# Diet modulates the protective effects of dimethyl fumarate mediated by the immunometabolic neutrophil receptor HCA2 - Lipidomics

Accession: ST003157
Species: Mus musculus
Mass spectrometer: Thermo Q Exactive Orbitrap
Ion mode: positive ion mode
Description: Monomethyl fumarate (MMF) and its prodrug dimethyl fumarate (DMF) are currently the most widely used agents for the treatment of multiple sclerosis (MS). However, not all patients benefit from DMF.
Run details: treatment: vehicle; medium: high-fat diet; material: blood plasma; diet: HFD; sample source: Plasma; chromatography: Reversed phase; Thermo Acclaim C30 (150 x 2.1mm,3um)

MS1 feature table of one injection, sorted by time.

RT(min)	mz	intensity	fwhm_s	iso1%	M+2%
15.40	666.568	1.7e6	11	49	8
15.40	806.610	1.6e6	14	54	-
15.40	617.588	1.4e6	12	47	11
15.40	780.590	1.1e6	14	47	-
15.40	569.455	1.1e6	11	41	-
15.40	802.572	7.8e5	12	45	-
15.40	545.457	6.3e5	11	-	-
15.40	473.400	5.8e5	11	32	-
15.40	546.463	4.2e5	11	27	-
15.40	874.633	4.2e5	12	61	-
15.40	828.588	3.7e5	14	61	-
15.40	870.558	3.5e5	14	46	-
15.40	687.497	2.6e5	14	-	-
15.40	850.572	2.5e5	12	58	-
15.40	938.547	2.4e5	12	58	-
15.44	766.657	7.4e6	12	51	15
15.44	784.668	6.3e6	12	52	15
15.44	970.727	3.5e6	12	66	21
15.44	604.603	3.2e6	12	44	9
15.44	642.580	9.8e5	10	45	-
15.44	992.709	6.1e5	12	61	-
15.44	1590.313	5.8e5	10	104	-
15.44	586.593	4.8e5	12	46	-
15.44	1593.318	3.6e5	10	60	-
15.44	602.588	3.2e5	10	53	-
15.44	1010.612	2.7e5	12	59	-
15.44	620.598	2.7e5	12	-	-
15.44	1014.691	2.6e5	12	73	-
15.44	1024.626	1.5e5	12	57	-
15.50	866.664	6.4e6	17	54	-
15.50	888.646	1.2e6	14	55	-
15.50	1619.329	5.2e5	12	116	57
15.50	654.640	4.4e5	12	37	-
15.50	669.620	3.9e5	13	46	-
15.50	956.634	3.0e5	17	56	-
15.50	820.621	2.2e5	15	-	-
15.54	903.656	2.8e6	16	57	21
15.54	850.669	2.6e6	18	54	-
15.54	906.260	2.1e6	11	92	75
15.54	971.644	1.0e6	16	57	20
15.54	1039.631	7.5e5	18	59	27
15.54	1175.606	3.3e5	18	59	31
15.54	893.626	3.2e5	16	-	-
15.54	1053.647	2.4e5	24	62	-
15.54	933.717	2.3e5	22	67	-
15.54	1243.592	2.2e5	16	54	-
15.58	902.701	6.8e5	18	-	-
15.58	1107.619	5.3e5	18	55	25
15.58	872.652	4.5e5	16	55	-
15.58	758.642	3.9e5	39	50	-
15.58	813.766	3.4e5	18	53	-
15.58	920.645	3.2e5	16	53	26
15.58	985.660	2.3e5	30	55	23
15.58	562.520	2.1e5	9	-	-
15.58	1121.635	1.9e5	16	58	28
15.58	1029.600	1.7e5	16	-	-
15.58	813.750	1.7e5	18	46	-
15.60	864.685	5.7e5	16	57	-
15.60	685.438	3.0e5	30	43	-
15.60	900.685	2.3e5	37	59	-
15.60	961.613	2.2e5	16	-	-
15.62	1079.900	7.1e5	8	68	30
15.62	551.445	2.6e5	8	41	-
15.62	721.575	2.4e5	8	60	-
15.62	731.581	2.0e5	14	-	-
15.65	794.608	2.9e5	10	41	-
15.65	750.409	2.6e5	13	53	54
15.65	1515.966	1.7e5	10	88	59
15.65	1609.362	1.6e5	7	-	-
15.67	1498.938	3.7e5	10	90	37
15.67	1520.921	2.4e5	10	79	38
15.74	808.624	1.6e6	20	40	-
15.74	688.623	1.2e6	13	49	11
15.74	593.600	1.0e6	10	39	8
15.74	666.641	8.0e5	13	48	14
15.74	615.581	5.7e5	11	41	-
15.74	830.605	3.6e5	20	48	-
15.74	667.605	2.9e5	13	53	-
15.74	917.673	2.7e5	31	54	-
15.74	852.589	2.5e5	20	56	-
15.76	827.703	2.8e6	16	57	17
15.76	864.647	1.2e6	23	54	-
15.76	972.745	1.2e6	11	70	21
15.76	849.685	6.8e5	19	-	-
15.76	946.729	6.1e5	11	62	24
15.76	811.667	5.0e5	17	45	-
15.76	992.763	3.1e5	11	57	18
15.76	1014.747	2.6e5	13	59	-
15.76	994.726	2.1e5	11	70	-
15.80	842.665	8.7e6	18	53	16
15.80	789.686	2.1e6	14	48	12
15.80	832.666	1.3e6	11	54	27
15.80	656.597	7.7e5	9	43	8
15.80	932.635	4.5e5	18	49	12
15.80	752.621	4.2e5	11	-	-
15.80	784.624	3.9e5	12	52	-
15.80	792.672	2.9e5	12	62	14
15.80	810.687	2.4e5	9	-	-
15.80	757.577	1.7e5	7	-	-
15.80	630.620	1.7e5	12	43	-
15.80	593.456	1.6e5	9	53	-
15.83	705.502	3.5e5	30	56	-
15.83	727.484	2.3e5	28	49	-
15.83	616.605	2.2e5	11	51	-
15.83	858.639	2.0e5	9	49	-
15.83	810.636	1.6e5	13	-	-
15.86	840.682	3.0e5	21	-	-
15.89	662.607	3.8e6	9	44	11
15.89	640.625	2.5e6	12	42	11
15.89	879.704	4.0e5	23	32	-
15.89	935.732	2.9e5	16	57	28
15.89	619.603	2.0e5	13	48	-
15.89	737.571	1.8e5	12	-	-
15.91	622.614	4.3e5	12	41	-
15.95	846.706	5.4e5	10	52	-
15.98	833.710	2.6e6	12	50	13
15.98	855.693	7.7e5	12	61	-
15.98	630.580	7.5e5	12	42	-
15.98	804.648	7.5e5	16	50	-
15.98	996.741	6.7e5	11	70	-
15.98	684.650	6.6e5	10	49	-
15.98	746.606	6.1e5	19	40	-
15.98	874.667	5.9e5	24	55	-
15.98	903.704	4.3e5	16	-	-
15.98	796.623	3.7e5	11	-	-
15.98	1463.283	3.3e5	9	-	-
15.98	889.688	3.2e5	10	65	-
15.98	808.662	2.8e5	11	-	-
15.98	764.592	2.5e5	14	67	-
15.98	1044.618	2.2e5	17	-	-
15.98	898.666	2.1e5	21	61	-
15.98	924.683	2.1e5	14	43	-
15.98	923.679	1.9e5	12	-	-
15.98	431.389	1.8e5	16	36	-
15.98	831.663	1.8e5	24	-	-
15.98	801.786	1.8e5	10	-	-
15.98	771.612	1.6e5	16	-	-
15.98	768.590	1.6e5	19	38	-
15.98	745.597	1.6e5	18	-	-
15.98	860.733	1.6e5	12	-	-
16.03	891.654	5.2e6	15	47	16
16.03	959.642	1.8e6	15	52	17
16.03	1027.629	1.4e6	15	50	18
16.03	1095.617	8.9e5	17	62	21
16.03	948.742	6.7e5	10	58	22
16.03	881.625	6.3e5	15	55	39
16.03	908.644	5.4e5	15	52	21
16.03	964.737	5.4e5	12	65	-
16.03	839.639	4.7e5	12	52	15
16.03	905.669	4.7e5	17	43	-
16.03	1109.633	3.9e5	15	41	19
16.03	1624.344	3.8e5	8	115	54
16.03	973.656	3.8e5	17	43	13
16.03	1041.645	3.7e5	15	66	-
16.03	949.613	3.2e5	15	64	44
16.03	797.628	3.2e5	17	68	-
16.03	1017.600	3.1e5	15	55	40
16.03	590.587	2.9e5	12	36	-
16.03	824.168	2.4e5	10	-	-
16.03	976.630	2.4e5	15	61	-
16.03	1177.621	2.4e5	17	66	-
16.03	585.430	2.1e5	17	-	-
16.03	667.470	2.1e5	20	-	-
16.03	783.674	2.0e5	8	-	-
16.03	1299.580	1.8e5	17	73	-
16.03	1245.608	1.7e5	17	79	-
16.03	1443.404	1.6e5	8	129	81
16.06	904.715	6.5e5	18	62	13
16.06	1163.605	5.6e5	17	58	20
16.06	517.461	3.1e5	9	39	-
16.06	1231.592	3.0e5	17	64	30
16.06	1085.587	2.6e5	15	71	37
16.06	801.585	1.8e5	13	44	-
16.06	1153.574	1.8e5	15	58	50
16.06	671.523	1.8e5	9	-	-
16.09	830.663	3.7e5	26	-	-
16.12	876.684	8.6e5	25	65	-
16.12	829.267	3.8e5	8	-	-
16.12	830.267	3.4e5	8	81	50
16.16	831.699	2.3e5	8	75	-
16.19	810.638	2.7e6	12	53	13
16.19	832.620	7.1e5	11	48	-
16.19	669.619	5.4e5	13	50	14
16.19	854.602	4.8e5	12	50	-
16.19	922.589	2.4e5	9	54	-
16.19	990.578	1.9e5	12	58	-
16.22	820.665	9.2e6	10	51	15
16.22	780.673	2.5e6	10	49	14
16.22	798.684	2.1e6	10	51	14
16.22	834.638	1.1e6	13	44	31
16.22	618.619	1.1e6	12	44	9
16.22	856.620	3.0e5	12	61	-
16.22	429.373	2.4e5	13	35	-
16.22	888.649	2.0e5	12	49	-
16.22	878.604	1.9e5	13	53	-
16.22	600.609	1.7e5	12	48	-
16.22	772.621	1.6e5	30	48	-
16.26	852.686	2.4e6	27	54	-
16.26	830.710	7.0e5	10	49	-
16.26	668.656	6.9e5	10	49	12
16.26	656.597	6.2e5	10	50	12
16.26	616.604	2.2e5	10	39	-
16.28	619.528	1.2e6	10	46	11
16.28	671.560	8.1e5	10	46	22
16.28	758.608	4.7e5	12	51	-
16.28	631.567	1.9e5	10	44	-
16.28	579.536	1.7e5	10	35	-
16.28	666.605	1.7e5	10	-	-
16.28	780.592	1.5e5	12	32	-
16.31	880.678	5.8e5	17	73	-
16.33	645.545	2.1e6	9	43	11
16.33	605.552	4.1e5	9	45	-
16.33	640.589	2.8e5	9	43	-
16.33	661.540	2.4e5	21	41	-
16.36	878.701	3.1e6	19	56	-
16.39	786.638	1.7e5	13	-	-
16.41	776.654	1.2e6	23	49	13
16.41	581.491	5.6e5	8	38	9
16.41	900.683	3.7e5	21	59	-
16.41	998.760	3.6e5	21	66	-
16.44	808.623	1.3e6	11	53	-
16.44	576.536	9.3e5	11	40	9
16.44	830.604	3.7e5	11	57	-
16.44	981.281	3.7e5	11	92	58
16.44	980.281	3.5e5	11	-	-
16.44	597.465	3.3e5	8	41	-
16.44	852.588	3.0e5	11	46	-
16.44	974.753	2.2e5	11	52	-
16.44	996.735	2.1e5	11	60	-
16.44	503.447	1.6e5	11	34	-
16.47	802.668	3.0e6	20	53	14
16.47	824.651	4.1e5	33	53	-
16.47	734.607	2.5e5	11	48	-
16.47	1230.116	1.7e5	8	-	-
16.50	630.619	6.9e6	12	46	11
16.50	836.652	8.2e5	13	-	-
16.50	612.608	7.9e5	12	43	-
16.50	686.585	5.2e5	12	50	13
16.50	1022.758	2.6e5	14	75	-
16.50	858.635	2.1e5	13	50	-
16.50	880.618	1.6e5	13	-	-
16.54	648.629	3.4e6	12	48	11
16.54	1318.234	1.1e6	9	95	42
16.54	841.717	7.2e5	17	55	18
16.54	619.602	4.7e5	14	44	-
16.54	782.604	4.1e5	14	55	-
16.54	804.586	3.2e5	12	47	-
16.54	707.679	1.9e5	10	50	-
16.57	749.548	2.4e6	10	55	14
16.57	760.622	1.5e6	12	50	13
16.57	856.676	1.4e6	21	56	18
16.57	850.667	1.1e6	52	51	-
16.57	744.593	1.0e6	10	53	21
16.57	727.566	9.1e5	10	60	19
16.57	810.682	2.8e5	10	54	-
16.57	765.522	1.9e5	8	-	-
16.57	1398.174	1.6e5	8	-	-
16.57	878.662	1.6e5	20	-	-
16.60	803.701	5.0e5	13	50	16
16.60	935.731	3.0e5	20	66	-
16.60	825.689	1.6e5	12	-	-
16.64	852.683	5.3e6	21	55	-
16.64	930.777	1.6e5	21	82	-
16.67	676.621	1.5e6	9	44	-
16.67	654.639	1.2e6	12	45	-
16.67	713.569	1.0e6	9	42	-
16.67	708.613	7.2e5	12	44	-
16.67	1000.768	5.7e5	21	54	-
16.67	660.567	3.1e5	10	-	-
16.67	1292.218	2.9e5	7	-	-
16.67	1336.180	2.1e5	11	-	-
16.67	636.628	1.7e5	15	-	-
16.72	604.602	5.8e6	10	45	12
16.72	622.612	2.6e6	13	47	10
16.72	810.637	1.9e6	13	49	29
16.72	1266.199	1.0e6	10	84	39
16.72	874.665	1.0e6	19	56	-
16.72	870.693	8.6e5	19	50	13
16.72	586.591	6.8e5	10	43	-
16.72	1492.317	4.5e5	11	-	-
16.72	1191.631	4.4e5	18	53	-
16.72	832.618	3.8e5	10	-	-
16.72	772.658	3.4e5	31	64	-
16.72	669.618	3.0e5	13	-	-
16.72	784.620	2.9e5	15	50	-
16.72	854.602	2.0e5	9	72	-
16.72	671.557	1.8e5	9	-	-
16.75	1652.371	5.6e6	11	101	50
16.75	1459.285	2.7e6	11	92	45
16.75	877.726	2.1e6	16	56	18
16.75	818.662	1.5e6	17	51	18
16.75	1630.389	1.4e6	11	122	67
16.75	912.764	1.3e6	19	66	-
16.75	838.182	1.3e6	13	-	-
16.75	853.652	1.2e6	10	59	-
16.75	922.657	1.1e6	15	46	13
16.75	895.638	1.1e6	17	59	39
16.75	1245.026	1.0e6	11	158	-
16.75	1721.360	8.7e5	8	-	-
16.75	1055.659	8.2e5	17	44	18
16.75	1732.408	8.1e5	13	123	71
16.75	1024.769	7.3e5	13	52	27
16.75	919.684	7.3e5	17	58	-
16.75	778.606	7.0e5	15	50	-
16.75	987.672	6.5e5	17	57	-
16.75	963.626	6.3e5	17	54	38
16.75	1279.021	6.0e5	10	208	-
16.75	1123.647	5.6e5	18	60	24
16.75	872.175	4.8e5	13	-	-
16.75	990.646	4.0e5	18	57	-
16.75	1347.008	4.0e5	10	160	-
16.75	1313.016	3.8e5	8	188	-
16.75	1381.502	3.5e5	8	-	-
16.75	974.156	3.5e5	13	-	-
16.75	840.644	2.9e5	15	46	-
16.75	1382.004	2.6e5	10	-	-
16.75	1167.589	2.1e5	26	84	68
16.75	967.638	2.1e5	13	-	-
16.75	1126.620	2.1e5	17	85	-
16.75	940.164	2.1e5	16	-	-
16.75	921.711	2.0e5	17	-	-
16.75	899.650	2.0e5	15	-	-
16.75	1042.146	1.9e5	10	-	-
16.75	1181.606	1.9e5	18	-	-
16.75	926.696	1.8e5	21	57	-
16.75	597.487	1.7e5	15	-	-
16.75	1143.626	1.6e5	12	-	-
16.75	1113.617	1.6e5	19	-	-
16.80	973.655	3.9e6	15	52	16
16.80	1041.643	2.4e6	18	60	21
16.80	1109.631	1.6e6	18	59	20
16.80	1177.618	9.6e5	21	49	23
16.80	815.764	9.0e5	15	-	-
16.80	904.715	6.0e5	29	77	-
16.80	1031.612	5.7e5	16	46	46
16.80	866.658	5.1e5	19	63	-
16.80	1099.602	5.0e5	15	47	33
16.80	797.690	4.9e5	20	48	-
16.80	906.170	4.5e5	13	-	-
16.80	1245.605	4.0e5	22	69	-
16.80	1058.630	3.2e5	15	52	-
16.80	874.747	3.1e5	13	-	-
16.80	1259.623	3.0e5	20	57	-
16.80	1234.535	2.1e5	10	-	-
16.80	1416.501	2.1e5	12	-	-
16.80	1483.484	2.0e5	10	-	-
16.80	1007.646	2.0e5	13	-	-
16.80	1194.609	1.7e5	22	86	-
16.80	1262.593	1.6e5	19	-	-
16.80	988.816	1.6e5	14	-	-
16.80	629.547	1.5e5	17	-	-
16.85	828.682	3.3e6	20	53	18
16.85	844.677	2.4e6	20	48	17
16.85	998.756	1.4e6	8	60	-
16.85	933.692	4.8e5	19	71	-
16.85	881.716	1.9e5	30	-	-
16.85	911.729	1.8e5	18	-	-
16.85	934.647	1.7e5	21	91	-
16.85	1191.779	1.6e5	20	94	-
16.88	917.719	4.1e6	21	62	-
16.88	1649.371	1.8e6	6	93	65
16.88	937.743	4.9e5	21	73	-
16.88	1730.410	2.3e5	8	-	-
16.88	1313.594	2.3e5	20	91	-
16.88	1717.355	2.0e5	8	-	-
16.88	1235.577	1.6e5	24	73	-
16.91	794.686	8.2e6	9	53	16
16.91	812.698	6.5e6	9	54	17
16.91	632.633	3.7e6	9	48	12
16.91	786.637	7.4e5	11	54	-
16.91	902.664	5.7e5	9	53	21
16.91	1646.367	5.4e5	6	106	56
16.91	614.623	5.1e5	9	55	-
16.91	1038.642	3.7e5	11	43	-
16.91	865.688	2.3e5	43	-	-
16.91	954.786	2.2e5	20	74	-
16.91	645.620	1.7e5	9	-	-
16.91	1175.619	1.6e5	7	-	-
16.94	1106.628	1.8e5	11	98	-
16.94	808.620	1.7e5	9	57	-
16.98	920.311	7.9e6	9	90	80
16.98	891.704	4.8e5	16	60	-
17.00	670.611	2.3e6	11	50	24
17.00	630.618	1.0e6	11	47	-
17.00	916.675	5.8e5	16	61	18
17.00	648.629	5.0e5	11	49	-
17.00	650.644	4.6e5	13	40	-
17.00	950.758	2.2e5	9	56	-
17.04	894.695	4.8e6	17	59	21
17.04	739.585	3.0e5	14	59	12
17.04	984.666	2.3e5	17	64	24
17.04	734.629	2.2e5	12	42	-
17.07	765.601	2.0e6	10	51	14
17.07	599.504	2.7e5	22	42	-
17.07	781.579	2.2e5	10	-	-
17.10	760.646	1.6e6	10	52	15
17.10	1000.775	1.3e6	10	65	23
17.10	974.759	2.2e5	8	64	-
17.10	1022.757	1.9e5	8	68	-
17.12	665.552	5.1e5	10	43	-
